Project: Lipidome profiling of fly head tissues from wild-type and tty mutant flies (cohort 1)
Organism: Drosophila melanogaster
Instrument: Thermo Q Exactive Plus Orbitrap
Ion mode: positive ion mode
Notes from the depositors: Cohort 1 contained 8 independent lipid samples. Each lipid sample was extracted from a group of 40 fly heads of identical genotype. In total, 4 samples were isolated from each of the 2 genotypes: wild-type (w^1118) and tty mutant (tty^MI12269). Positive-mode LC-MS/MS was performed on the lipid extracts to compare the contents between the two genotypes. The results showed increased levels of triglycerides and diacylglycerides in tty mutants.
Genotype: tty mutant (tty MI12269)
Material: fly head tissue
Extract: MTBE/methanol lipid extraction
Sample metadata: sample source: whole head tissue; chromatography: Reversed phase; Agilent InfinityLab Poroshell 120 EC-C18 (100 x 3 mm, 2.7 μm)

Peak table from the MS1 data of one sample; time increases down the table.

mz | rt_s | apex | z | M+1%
304.261 | 642 | 3.6e5 | 1 | 20
303.289 | 642 | 1.8e5 | 1 | 25
404.159 | 642 | 7.2e4 | 1 | 27
375.305 | 643 | 1.2e5 | - | -
309.279 | 643 | 1.1e5 | - | -
379.336 | 644 | 2.0e5 | - | -
314.305 | 644 | 9.1e4 | 1 | 20
320.316 | 644 | 8.1e4 | - | -
340.293 | 644 | 5.5e4 | - | -
358.332 | 644 | 6.2e4 | - | -
364.344 | 645 | 2.8e5 | - | -
339.289 | 645 | 2.4e5 | - | -
636.424 | 645 | 9.1e4 | - | -
346.332 | 645 | 7.6e4 | 1 | 25
357.300 | 646 | 4.8e5 | 1 | 24
517.473 | 646 | 2.8e5 | 1 | 36
353.200 | 646 | 5.7e4 | - | -
374.327 | 646 | 3.2e5 | - | -
381.370 | 646 | 2.5e5 | 1 | 24
365.347 | 647 | 5.9e4 | - | -
379.282 | 648 | 3.3e5 | 1 | 24
386.326 | 648 | 2.2e5 | - | -
368.425 | 648 | 1.1e5 | 1 | 32
375.330 | 648 | 7.4e4 | - | -
323.255 | 648 | 6.4e4 | - | -
424.415 | 648 | 5.3e4 | 1 | 31
337.271 | 649 | 7.4e4 | - | -
326.305 | 650 | 1.5e5 | 1 | 20
425.305 | 650 | 8.9e4 | 1 | 36
491.330 | 651 | 1.9e5 | - | -
470.351 | 651 | 1.3e5 | 1 | 11
327.289 | 651 | 8.9e4 | - | -
517.367 | 653 | 4.7e5 | 1 | 37
539.349 | 653 | 2.7e5 | 1 | 30
512.309 | 653 | 2.2e5 | 1 | 21
345.300 | 653 | 1.2e5 | 1 | 23
367.282 | 653 | 9.6e4 | 1 | 21
380.339 | 653 | 6.2e4 | - | -
346.295 | 653 | 5.5e4 | - | -
381.352 | 653 | 9.1e4 | - | -
450.334 | 653 | 6.7e4 | - | -
362.326 | 654 | 5.5e4 | - | -
327.326 | 654 | 1.2e5 | 1 | 24
387.304 | 654 | 1.2e5 | 1 | 28
445.400 | 654 | 8.0e4 | - | -
424.282 | 655 | 2.4e5 | 1 | 26
417.369 | 655 | 1.8e5 | 1 | 26
323.295 | 655 | 1.6e5 | - | -
771.646 | 656 | 7.8e4 | 1 | 46
475.438 | 656 | 5.6e4 | - | -
482.420 | 657 | 6.6e4 | - | -
361.331 | 657 | 7.3e4 | - | -
378.358 | 657 | 6.0e4 | - | -
474.435 | 658 | 4.0e5 | - | -
368.316 | 658 | 6.8e4 | - | -
355.284 | 659 | 6.8e4 | - | -
533.504 | 661 | 1.1e5 | - | -
410.189 | 661 | 5.4e4 | - | -
413.320 | 662 | 1.1e5 | 1 | 35
724.410 | 663 | 1.9e5 | 1 | 45
543.383 | 664 | 4.5e5 | 1 | 33
565.365 | 664 | 2.0e5 | - | -
337.167 | 664 | 1.2e5 | - | -
319.203 | 664 | 1.9e5 | 1 | 24
363.253 | 664 | 5.8e4 | - | -
659.287 | 665 | 1.0e5 | 1 | 38
443.352 | 665 | 8.7e4 | - | -
325.211 | 665 | 5.4e5 | 1 | 20
531.489 | 665 | 4.7e5 | 1 | 35
360.311 | 665 | 1.7e5 | - | -
330.112 | 665 | 1.1e5 | 1 | 22
605.452 | 665 | 1.1e5 | - | -
395.388 | 665 | 7.3e4 | - | -
512.395 | 665 | 5.7e4 | 1 | 33
341.185 | 665 | 5.3e4 | - | -
464.295 | 666 | 2.4e5 | 1 | 39
328.321 | 666 | 1.7e5 | - | -
300.290 | 666 | 1.4e5 | - | -
343.284 | 666 | 9.3e4 | - | -
506.342 | 666 | 7.1e4 | 1 | 42
572.352 | 666 | 6.8e4 | 1 | 50
566.368 | 666 | 6.5e4 | - | -
627.434 | 666 | 5.6e4 | 1 | 40
379.216 | 666 | 5.2e4 | - | -
305.245 | 667 | 1.0e5 | 1 | 17
301.293 | 667 | 6.8e4 | - | -
568.192 | 667 | 5.3e4 | 1 | 43
337.307 | 667 | 9.4e4 | - | -
354.270 | 667 | 5.8e4 | - | -
436.264 | 668 | 8.9e4 | 1 | 41
420.240 | 668 | 5.6e5 | 1 | 17
441.219 | 668 | 1.3e5 | - | -
314.277 | 668 | 7.5e4 | - | -
444.380 | 669 | 7.7e4 | 1 | 28
498.431 | 669 | 6.3e4 | 1 | 46
332.352 | 669 | 5.4e4 | - | -
519.489 | 670 | 4.1e5 | 1 | 38
459.416 | 670 | 2.0e5 | 1 | 30
350.305 | 670 | 9.4e4 | - | -
470.421 | 670 | 8.1e4 | - | -
